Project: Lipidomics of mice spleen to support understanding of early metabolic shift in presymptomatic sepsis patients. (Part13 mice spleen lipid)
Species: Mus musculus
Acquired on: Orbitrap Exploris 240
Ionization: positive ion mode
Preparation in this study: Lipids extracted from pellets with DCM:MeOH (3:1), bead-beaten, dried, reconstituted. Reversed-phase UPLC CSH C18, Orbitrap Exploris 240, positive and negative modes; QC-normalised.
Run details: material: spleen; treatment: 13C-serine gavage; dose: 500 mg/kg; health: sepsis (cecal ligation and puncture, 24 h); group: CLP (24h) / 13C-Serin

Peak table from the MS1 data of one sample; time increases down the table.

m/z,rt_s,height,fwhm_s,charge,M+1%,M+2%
285.010,837,1.1e6,5,-,-,-
1205.327,837,1.0e6,3,1,89,72
268.978,837,9.6e5,5,-,-,-
823.666,837,9.0e5,3,-,-,-
1162.283,837,8.2e5,7,-,-,-
1285.274,837,7.2e5,16,1,118,-
1366.258,837,7.2e5,5,1,124,-
1157.182,837,5.7e5,6,-,-,-
1341.334,837,5.5e5,9,-,-,-
1234.357,837,5.3e5,4,1,91,-
305.841,837,5.2e5,3,-,-,-
610.184,837,3.7e5,24,-,-,-
484.384,837,3.5e5,7,-,-,-
1164.284,837,1.4e6,5,1,54,-
1140.209,837,1.1e6,5,1,107,-
1163.285,837,1.0e6,5,-,-,-
765.578,837,6.8e5,10,-,-,-
438.379,837,3.8e5,21,-,-,-
836.624,837,3.7e5,8,-,-,-
1331.225,838,1.7e6,8,-,-,-
681.484,838,1.1e6,59,-,-,-
701.409,838,8.0e5,22,-,-,-
429.089,838,3.8e5,5,-,-,-
1082.373,839,1.5e6,3,1,86,72
936.306,839,1.3e6,3,1,75,63
828.649,839,1.3e6,3,1,57,-
982.295,839,1.0e6,3,1,91,84
1264.206,839,9.7e5,3,1,96,-
998.289,839,9.5e5,4,1,83,70
1278.224,839,8.4e5,3,1,90,104
833.605,839,7.9e5,3,-,-,-
1081.362,839,7.4e5,3,-,-,-
965.247,839,5.8e5,2,-,-,-
1086.376,839,5.3e5,2,-,-,-
963.251,839,4.7e5,3,1,93,-
368.425,839,4.7e5,4,-,-,-
684.203,839,4.3e5,22,-,-,-
870.697,839,3.1e5,3,-,-,-
1113.340,839,1.6e6,3,1,88,71
564.644,839,1.5e6,3,1,39,-
1390.191,839,1.4e6,12,-,-,-
1445.257,839,1.1e6,10,1,89,50
1242.175,839,7.4e5,3,-,-,-
1392.189,839,6.1e5,8,-,-,-
1284.275,839,5.1e5,20,-,-,-
751.561,839,3.7e5,13,-,-,-
856.681,839,3.6e5,3,-,-,-
361.366,839,2.8e5,13,-,-,-
463.130,839,2.4e5,6,-,-,-
1112.339,840,1.3e6,3,-,-,-
1415.223,840,2.2e5,12,-,-,-
669.543,840,2.1e5,3,-,-,-
745.243,841,4.6e5,3,-,-,-
803.670,841,4.3e5,5,-,-,-
1309.299,841,3.6e5,3,-,-,-
624.237,841,3.5e5,13,-,-,-
664.588,841,2.7e5,3,-,-,-
740.554,841,2.2e5,12,-,-,-
776.653,841,1.0e6,6,1,47,-
744.242,841,5.7e5,3,-,-,-
808.622,841,5.4e5,4,1,66,-
1072.305,841,4.4e5,7,-,-,-
966.316,841,4.4e5,5,-,-,-
968.317,841,2.5e5,5,-,-,-
344.228,841,2.3e5,13,-,-,-
1282.308,841,2.1e5,5,-,-,-
239.149,841,2.0e5,13,-,-,-
424.363,841,2.0e5,11,-,-,-
1159.363,841,2.0e5,3,-,-,-
1140.733,842,1.5e6,3,1,84,30
1117.334,842,1.2e6,5,1,74,-
1116.334,842,1.0e6,11,-,-,-
1079.237,842,7.2e5,3,-,-,-
1067.645,842,5.1e5,3,1,105,-
1217.236,842,3.7e5,3,-,-,-
1039.251,842,2.5e5,3,-,-,-
1246.285,842,2.4e5,3,1,89,-
614.484,842,2.2e5,12,-,-,-
1102.318,843,1.4e6,5,1,98,84
1080.235,843,1.1e6,4,1,90,56
1095.216,843,9.2e5,4,1,89,88
1197.140,843,6.2e5,4,1,118,-
1161.185,843,5.3e5,3,1,52,42
1202.225,843,5.2e5,4,1,105,-
1208.299,843,4.5e5,4,-,-,-
1159.186,843,4.4e5,4,1,102,-
1120.329,843,3.2e5,4,-,-,-
950.199,843,3.0e5,3,-,-,-
1373.361,843,2.1e5,5,-,-,-
593.598,843,9.3e5,5,1,44,-
812.698,843,3.6e5,3,-,-,-
834.680,843,2.5e5,3,-,-,-
615.580,843,2.4e5,5,-,-,-
569.433,843,2.1e5,11,-,-,-
652.672,843,2.0e5,7,-,-,-
966.226,844,1.1e6,3,1,92,91
666.687,844,8.3e5,6,1,47,-
828.685,844,4.0e5,7,1,53,-
878.700,845,7.6e5,5,1,57,-
1227.300,845,3.9e5,3,-,-,-
